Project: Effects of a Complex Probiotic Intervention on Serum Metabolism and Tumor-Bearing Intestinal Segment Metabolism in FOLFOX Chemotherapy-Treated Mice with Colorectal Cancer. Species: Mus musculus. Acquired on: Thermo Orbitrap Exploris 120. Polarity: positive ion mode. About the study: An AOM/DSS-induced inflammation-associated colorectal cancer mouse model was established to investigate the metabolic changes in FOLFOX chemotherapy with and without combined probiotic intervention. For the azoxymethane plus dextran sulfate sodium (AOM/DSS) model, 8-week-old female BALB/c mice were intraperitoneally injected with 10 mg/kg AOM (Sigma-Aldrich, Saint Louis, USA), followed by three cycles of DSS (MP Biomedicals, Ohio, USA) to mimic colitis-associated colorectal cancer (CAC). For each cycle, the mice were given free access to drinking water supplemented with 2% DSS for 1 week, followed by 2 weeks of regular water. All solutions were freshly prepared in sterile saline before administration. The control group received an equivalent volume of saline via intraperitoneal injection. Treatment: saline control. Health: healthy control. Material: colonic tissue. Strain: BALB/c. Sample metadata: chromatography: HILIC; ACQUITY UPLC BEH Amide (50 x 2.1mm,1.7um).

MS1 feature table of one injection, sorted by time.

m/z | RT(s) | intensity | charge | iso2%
157.083 | 197 | 4.8e5 | - | -
177.087 | 197 | 4.1e5 | - | -
86.060 | 197 | 3.1e5 | - | -
266.865 | 197 | 2.4e5 | - | -
86.096 | 197 | 2.4e5 | - | -
357.224 | 197 | 2.1e5 | - | -
142.134 | 197 | 2.0e5 | - | -
156.077 | 197 | 1.9e5 | - | -
125.107 | 197 | 1.8e5 | - | -
163.050 | 197 | 1.7e5 | - | -
165.066 | 197 | 1.6e5 | - | -
250.891 | 197 | 7.5e5 | - | -
188.128 | 197 | 6.1e5 | - | -
203.139 | 197 | 3.6e5 | - | -
345.947 | 198 | 1.8e6 | - | -
279.975 | 198 | 1.5e6 | - | -
361.978 | 198 | 1.0e6 | - | -
385.940 | 198 | 7.6e5 | - | -
247.057 | 198 | 6.5e5 | - | -
174.011 | 198 | 5.1e5 | - | -
266.923 | 198 | 2.6e5 | - | -
122.071 | 198 | 2.3e5 | - | -
189.970 | 198 | 1.6e5 | - | -
321.986 | 199 | 1.9e6 | - | -
216.022 | 199 | 1.7e6 | - | -
284.972 | 199 | 1.7e6 | - | -
256.014 | 199 | 1.3e6 | - | -
380.027 | 199 | 1.1e6 | - | -
378.921 | 199 | 5.9e5 | - | -
308.933 | 199 | 4.2e5 | - | -
712.870 | 199 | 3.9e5 | - | -
242.962 | 199 | 3.4e5 | - | -
106.971 | 199 | 2.9e5 | - | -
954.684 | 199 | 2.9e5 | - | -
128.962 | 199 | 1.9e5 | - | -
458.945 | 199 | 2.7e6 | - | -
520.919 | 199 | 2.4e6 | 1 | -
376.942 | 199 | 2.3e6 | - | -
504.888 | 199 | 2.2e6 | 1 | -
784.978 | 199 | 2.2e6 | - | -
518.966 | 199 | 2.0e6 | 1 | -
704.953 | 199 | 2.0e6 | - | -
586.891 | 199 | 1.9e6 | - | -
646.912 | 199 | 1.8e6 | 1 | -
808.939 | 199 | 1.8e6 | - | -
472.997 | 199 | 1.8e6 | - | -
542.927 | 199 | 1.7e6 | - | -
624.930 | 199 | 1.6e6 | - | -
761.017 | 199 | 1.5e6 | - | -
668.894 | 199 | 1.5e6 | - | -
460.924 | 199 | 1.4e6 | - | -
564.909 | 199 | 1.3e6 | - | -
602.922 | 199 | 1.3e6 | 1 | 30
509.947 | 199 | 1.2e6 | - | -
706.932 | 199 | 1.2e6 | 1 | -
146.019 | 199 | 1.1e6 | - | -
626.910 | 199 | 1.1e6 | - | -
648.891 | 199 | 1.1e6 | - | -
254.982 | 199 | 1.1e6 | - | -
750.897 | 199 | 1.1e6 | - | -
520.945 | 199 | 1.1e6 | - | -
730.893 | 199 | 1.1e6 | - | -
482.906 | 199 | 1.1e6 | - | -
628.888 | 199 | 1.0e6 | - | -
810.917 | 199 | 1.0e6 | - | -
660.964 | 199 | 9.5e5 | - | -
462.030 | 199 | 8.9e5 | - | -
788.935 | 199 | 8.4e5 | - | -
566.888 | 199 | 8.0e5 | - | -
533.909 | 199 | 7.8e5 | - | -
708.914 | 199 | 7.5e5 | - | -
832.900 | 199 | 6.9e5 | - | -
544.906 | 199 | 6.9e5 | - | -
732.873 | 199 | 6.8e5 | - | -
294.938 | 199 | 6.6e5 | - | -
567.992 | 199 | 6.6e5 | - | -
366.975 | 199 | 6.6e5 | - | -
790.916 | 199 | 6.5e5 | - | -
202.969 | 199 | 6.5e5 | - | -
650.871 | 199 | 6.4e5 | - | -
588.870 | 199 | 6.3e5 | - | -
684.925 | 199 | 6.3e5 | - | -
870.939 | 199 | 6.3e5 | - | -
710.890 | 199 | 6.3e5 | - | -
812.895 | 199 | 6.1e5 | - | -
872.918 | 199 | 6.0e5 | - | -
228.021 | 199 | 5.1e5 | - | -
752.876 | 199 | 5.0e5 | - | -
792.892 | 199 | 4.6e5 | - | -
876.874 | 199 | 4.4e5 | - | -
664.824 | 199 | 4.4e5 | - | -
663.834 | 199 | 4.2e5 | - | -
834.878 | 199 | 4.1e5 | - | -
742.966 | 199 | 3.8e5 | - | -
626.882 | 199 | 3.7e5 | - | -
90.976 | 199 | 3.6e5 | - | -
128.958 | 199 | 3.4e5 | - | -
130.958 | 199 | 3.2e5 | - | -
390.937 | 199 | 3.1e5 | - | -
448.978 | 199 | 3.1e5 | - | -
172.979 | 199 | 3.0e5 | - | -
336.986 | 199 | 2.9e5 | - | -
754.856 | 199 | 2.6e5 | - | -
299.009 | 199 | 2.2e5 | - | -
818.834 | 199 | 2.1e5 | - | -
602.949 | 199 | 1.9e5 | - | -
321.997 | 200 | 2.8e6 | - | -
158.030 | 200 | 2.6e6 | - | -
528.014 | 200 | 1.9e6 | - | -
404.001 | 200 | 1.8e6 | - | -
390.994 | 200 | 1.7e6 | - | -
610.017 | 200 | 1.6e6 | - | -
728.914 | 200 | 1.6e6 | - | -
786.955 | 200 | 1.4e6 | - | -
551.975 | 200 | 1.4e6 | - | -
144.985 | 200 | 1.4e6 | - | -
155.056 | 200 | 1.2e6 | - | -
177.037 | 200 | 1.0e6 | - | -
529.993 | 200 | 1.0e6 | - | -
469.972 | 200 | 1.0e6 | - | -
137.051 | 200 | 1.0e6 | - | -
270.978 | 200 | 9.4e5 | - | -
633.978 | 200 | 6.4e5 | - | -
447.990 | 200 | 6.0e5 | - | -
670.873 | 200 | 6.0e5 | - | -
575.936 | 200 | 4.0e5 | - | -
531.972 | 200 | 3.7e5 | - | -
427.963 | 200 | 3.7e5 | - | -
137.045 | 200 | 3.5e5 | - | -
896.877 | 200 | 3.3e5 | - | -
678.368 | 200 | 3.2e5 | - | -
357.916 | 200 | 2.6e5 | - | -
271.973 | 200 | 2.3e5 | - | -
600.969 | 200 | 1.9e5 | - | -
170.032 | 201 | 2.8e6 | - | -
282.005 | 201 | 2.8e6 | - | -
387.969 | 201 | 1.7e6 | - | -
133.074 | 201 | 1.5e6 | - | -
449.969 | 201 | 6.7e5 | - | -
493.933 | 201 | 4.8e5 | - | -
471.951 | 201 | 4.4e5 | - | -
104.999 | 201 | 3.9e5 | - | -
365.986 | 201 | 3.8e5 | - | -
511.970 | 201 | 3.4e5 | - | -
135.003 | 201 | 2.9e5 | - | -
794.873 | 201 | 2.8e5 | - | -
533.950 | 201 | 2.6e5 | - | -
246.032 | 201 | 2.5e5 | - | -
104.983 | 201 | 2.3e5 | - | -
252.953 | 201 | 2.1e5 | - | -
756.834 | 201 | 1.9e5 | - | -
116.082 | 201 | 1.4e6 | - | -
164.029 | 201 | 1.0e6 | - | -
522.925 | 201 | 7.1e5 | - | -
544.880 | 201 | 6.8e5 | - | -
251.952 | 201 | 5.8e5 | - | -
612.831 | 201 | 3.8e5 | - | -
672.852 | 201 | 3.6e5 | - | -
595.952 | 201 | 3.6e5 | - | -
878.857 | 201 | 3.1e5 | - | -
267.107 | 201 | 2.7e5 | - | -
400.903 | 202 | 2.5e6 | - | -
484.885 | 202 | 1.1e6 | - | -
296.918 | 202 | 9.2e5 | - | -
506.867 | 202 | 7.1e5 | - | -
380.899 | 202 | 5.7e5 | - | -
734.851 | 202 | 4.9e5 | - | -
634.815 | 202 | 2.6e5 | - | -
309.986 | 202 | 2.0e5 | - | -
424.864 | 203 | 2.8e6 | - | -
318.900 | 203 | 2.3e6 | - | -
632.847 | 203 | 2.1e6 | - | -
118.061 | 203 | 1.4e6 | - | -
546.885 | 203 | 9.8e5 | - | -
462.903 | 203 | 9.8e5 | - | -
568.868 | 203 | 9.2e5 | - | -
782.775 | 203 | 6.6e5 | - | -
552.810 | 203 | 6.2e5 | - | -
674.833 | 203 | 5.8e5 | - | -
798.831 | 203 | 5.1e5 | - | -
568.842 | 203 | 4.7e5 | - | -
758.814 | 203 | 4.5e5 | - | -
329.007 | 203 | 3.9e5 | - | -
636.793 | 203 | 3.9e5 | - | -
864.783 | 203 | 3.7e5 | - | -
844.774 | 203 | 3.6e5 | - | -
608.886 | 203 | 3.0e5 | - | -
332.895 | 203 | 2.7e5 | - | -
1063.747 | 203 | 2.3e5 | - | -
358.918 | 203 | 2.0e5 | - | -
348.926 | 203 | 1.7e5 | - | -
402.882 | 203 | 2.6e6 | - | -
486.865 | 203 | 2.3e6 | 1 | -
570.847 | 203 | 2.1e6 | - | -
654.829 | 203 | 1.8e6 | 1 | -
548.865 | 203 | 1.6e6 | 1 | -
508.846 | 203 | 1.5e6 | - | -
464.883 | 203 | 1.3e6 | - | -
266.098 | 203 | 1.2e6 | - | -
676.811 | 203 | 1.2e6 | 1 | -
592.829 | 203 | 1.2e6 | 1 | -
462.878 | 203 | 1.2e6 | - | -
652.849 | 203 | 1.1e6 | - | -
528.849 | 203 | 1.1e6 | - | -
884.793 | 203 | 9.7e5 | 1 | -
906.775 | 203 | 8.8e5 | 1 | -
630.868 | 203 | 8.2e5 | - | -
524.904 | 203 | 8.0e5 | - | -
694.847 | 203 | 6.5e5 | - | -
760.793 | 203 | 5.6e5 | - | -
208.938 | 203 | 5.5e5 | - | -
882.815 | 203 | 5.4e5 | - | -
692.867 | 203 | 5.0e5 | - | -
926.782 | 203 | 4.6e5 | - | -
736.831 | 203 | 4.4e5 | - | -
358.893 | 203 | 4.4e5 | - | -
1074.738 | 203 | 4.3e5 | - | -
928.757 | 203 | 4.2e5 | - | -
778.827 | 203 | 4.1e5 | - | -
966.796 | 203 | 4.0e5 | - | -
1050.777 | 203 | 3.8e5 | - | -
714.850 | 203 | 3.7e5 | - | -
696.815 | 203 | 3.4e5 | - | -
948.766 | 203 | 3.4e5 | - | -
1021.756 | 203 | 3.3e5 | - | -
904.795 | 203 | 3.3e5 | - | -
959.755 | 203 | 3.2e5 | - | -
791.791 | 203 | 3.0e5 | - | -
1043.738 | 203 | 2.9e5 | - | -
826.739 | 203 | 2.8e5 | - | -
426.988 | 203 | 2.8e5 | - | -
842.800 | 203 | 2.7e5 | - | -
895.784 | 203 | 2.7e5 | 2 | -
964.817 | 203 | 2.5e5 | - | -
658.776 | 203 | 2.5e5 | - | -
811.800 | 203 | 2.4e5 | - | -
1158.724 | 203 | 2.4e5 | - | -
526.883 | 204 | 1.5e6 | 1 | -
800.810 | 204 | 1.1e6 | 1 | -
738.811 | 204 | 1.1e6 | - | -
530.828 | 204 | 8.6e5 | - | -
968.776 | 204 | 8.3e5 | 1 | -
590.850 | 204 | 7.3e5 | - | -
698.795 | 204 | 7.0e5 | - | -
614.811 | 204 | 6.8e5 | - | -
252.928 | 204 | 6.3e5 | - | -
1136.739 | 204 | 4.0e5 | - | -
720.774 | 204 | 3.7e5 | - | -
796.853 | 204 | 3.7e5 | - | -
212.936 | 204 | 3.3e5 | - | -
335.926 | 204 | 3.1e5 | - | -
1012.736 | 204 | 3.1e5 | - | -
820.812 | 204 | 3.0e5 | - | -
780.800 | 204 | 2.9e5 | - | -
853.792 | 204 | 2.8e5 | - | -
1116.728 | 204 | 2.6e5 | - | -
833.782 | 204 | 2.2e5 | - | -
950.740 | 204 | 2.1e5 | - | -
716.829 | 205 | 1.4e6 | 1 | -
203.139 | 205 | 1.1e6 | - | -
822.793 | 205 | 9.4e5 | 1 | -
486.840 | 205 | 8.3e5 | - | -
1052.758 | 205 | 7.3e5 | - | -
990.759 | 205 | 6.5e5 | - | -
610.863 | 205 | 5.8e5 | - | -
262.981 | 205 | 4.4e5 | - | -
937.774 | 205 | 4.2e5 | - | -
1030.773 | 205 | 3.2e5 | - | -
979.765 | 205 | 3.0e5 | - | -
633.844 | 205 | 2.9e5 | - | -
804.757 | 205 | 2.8e5 | - | -
946.790 | 205 | 2.0e5 | - | -
261.131 | 205 | 1.7e5 | - | -
344.984 | 205 | 3.5e5 | - | -
247.004 | 205 | 3.1e5 | - | -
356.856 | 205 | 2.9e5 | - | -
411.010 | 205 | 2.8e5 | - | -
880.835 | 205 | 2.7e5 | - | -
441.891 | 205 | 2.4e5 | - | -
1032.747 | 205 | 2.4e5 | - | -
875.774 | 205 | 2.0e5 | - | -
507.864 | 205 | 1.8e5 | - | -
319.895 | 206 | 9.8e5 | - | -
204.123 | 206 | 8.3e5 | - | -
359.888 | 206 | 4.9e5 | - | -
425.859 | 206 | 4.2e5 | - | -
403.877 | 206 | 1.5e5 | - | -
187.108 | 207 | 1.2e6 | - | -
290.884 | 207 | 4.7e5 | - | -
227.139 | 207 | 3.2e5 | - | -
210.133 | 207 | 2.6e5 | - | -
401.898 | 207 | 2.1e5 | - | -
274.935 | 207 | 1.5e5 | - | -
144.102 | 207 | 1.1e6 | - | -
331.932 | 207 | 9.9e5 | - | -
129.066 | 207 | 9.7e5 | - | -
265.960 | 207 | 5.6e5 | - | -
371.924 | 207 | 5.5e5 | - | -
132.083 | 207 | 5.0e5 | - | -
307.970 | 207 | 4.7e5 | - | -
347.963 | 207 | 4.1e5 | - | -
160.133 | 207 | 4.1e5 | - | -
437.896 | 207 | 4.0e5 | - | -
413.935 | 207 | 3.2e5 | - | -
182.092 | 207 | 2.9e5 | - | -
202.006 | 207 | 2.3e5 | - | -
415.914 | 207 | 2.2e5 | - | -
477.888 | 207 | 2.0e5 | - | -
453.927 | 207 | 2.0e5 | - | -
499.896 | 207 | 1.9e5 | - | -
288.203 | 207 | 1.8e5 | - | -
539.915 | 207 | 1.7e5 | - | -
186.149 | 207 | 1.6e5 | - | -
174.148 | 207 | 1.6e5 | - | -
246.156 | 207 | 1.5e5 | - | -
198.124 | 207 | 1.4e5 | - | -
188.176 | 208 | 2.4e6 | - | -
116.082 | 208 | 1.1e6 | - | -
130.097 | 208 | 7.7e5 | - | -
127.123 | 208 | 2.8e5 | - | -
76.039 | 208 | 2.4e5 | - | -
125.082 | 208 | 1.9e5 | - | -
201.123 | 208 | 1.8e5 | - | -
157.097 | 208 | 1.6e5 | - | -
74.071 | 208 | 1.6e5 | - | -
99.055 | 209 | 1.3e6 | - | -
281.149 | 209 | 3.8e5 | - | -
104.066 | 209 | 3.5e5 | - | -
246.119 | 209 | 2.0e5 | - | -
153.063 | 209 | 1.7e5 | - | -
190.144 | 209 | 9.3e5 | - | -
253.923 | 209 | 3.6e5 | - | -
230.084 | 209 | 3.5e5 | - | -
75.055 | 209 | 2.2e5 | - | -
184.920 | 209 | 2.2e5 | - | -
125.107 | 209 | 1.6e5 | - | -
244.129 | 210 | 1.6e6 | 1 | -
166.053 | 210 | 8.6e5 | - | -
84.081 | 210 | 3.7e5 | - | -
212.974 | 210 | 2.7e5 | - | -
190.992 | 210 | 2.2e5 | - | -
210.017 | 210 | 1.8e5 | - | -
217.991 | 210 | 1.6e5 | - | -
194.117 | 210 | 1.5e5 | - | -
252.967 | 210 | 1.4e5 | - | -
250.892 | 211 | 4.5e5 | - | -
246.108 | 211 | 2.6e5 | - | -
270.156 | 211 | 2.3e5 | - | -
218.139 | 211 | 1.8e5 | - | -
114.066 | 211 | 1.6e6 | - | -
332.095 | 211 | 5.7e5 | - | -
230.113 | 211 | 4.7e5 | - | -
354.077 | 211 | 3.9e5 | - | -
310.113 | 211 | 3.4e5 | - | -
295.934 | 211 | 2.7e5 | - | -
274.092 | 211 | 2.6e5 | - | -
189.970 | 211 | 2.5e5 | - | -
132.066 | 211 | 2.5e5 | - | -
70.065 | 211 | 2.4e5 | - | -
275.135 | 211 | 2.4e5 | - | -
102.066 | 211 | 2.3e5 | - | -
124.087 | 211 | 2.2e5 | - | -
102.128 | 211 | 2.2e5 | - | -
230.124 | 211 | 2.1e5 | - | -
120.096 | 211 | 2.1e5 | - | -
229.962 | 211 | 2.0e5 | - | -
292.102 | 211 | 1.6e5 | - | -
256.094 | 212 | 2.4e6 | 1 | -
72.081 | 212 | 1.5e6 | - | -
120.065 | 212 | 1.1e6 | - | -
278.076 | 212 | 8.0e5 | - | -
215.139 | 212 | 7.2e5 | - | -
116.070 | 212 | 6.9e5 | - | -
142.134 | 212 | 6.8e5 | - | -
175.107 | 212 | 3.3e5 | - | -
120.011 | 212 | 3.1e5 | - | -
375.235 | 212 | 2.8e5 | - | -
255.145 | 212 | 2.7e5 | - | -
227.114 | 212 | 2.5e5 | - | -
74.060 | 212 | 2.3e5 | - | -
102.055 | 212 | 2.3e5 | - | -
136.062 | 212 | 2.3e5 | - | -
306.159 | 212 | 2.3e5 | - | -
88.021 | 212 | 2.1e5 | - | -
345.078 | 212 | 2.0e5 | - | -
149.042 | 212 | 2.0e5 | - | -
184.108 | 212 | 1.7e5 | - | -
234.133 | 212 | 1.6e5 | - | -
145.134 | 212 | 1.4e5 | - | -
217.129 | 213 | 2.8e6 | 1 | -
84.044 | 213 | 2.5e6 | - | -
178.107 | 213 | 1.9e6 | 1 | -
253.014 | 213 | 1.7e6 | - | -
213.022 | 213 | 1.2e6 | - | -
174.087 | 213 | 1.2e6 | 1 | -
279.050 | 213 | 1.0e6 | - | -
273.043 | 213 | 9.6e5 | - | -
318.986 | 213 | 9.1e5 | - | -
295.025 | 213 | 7.9e5 | - | -
169.058 | 213 | 7.7e5 | - | -
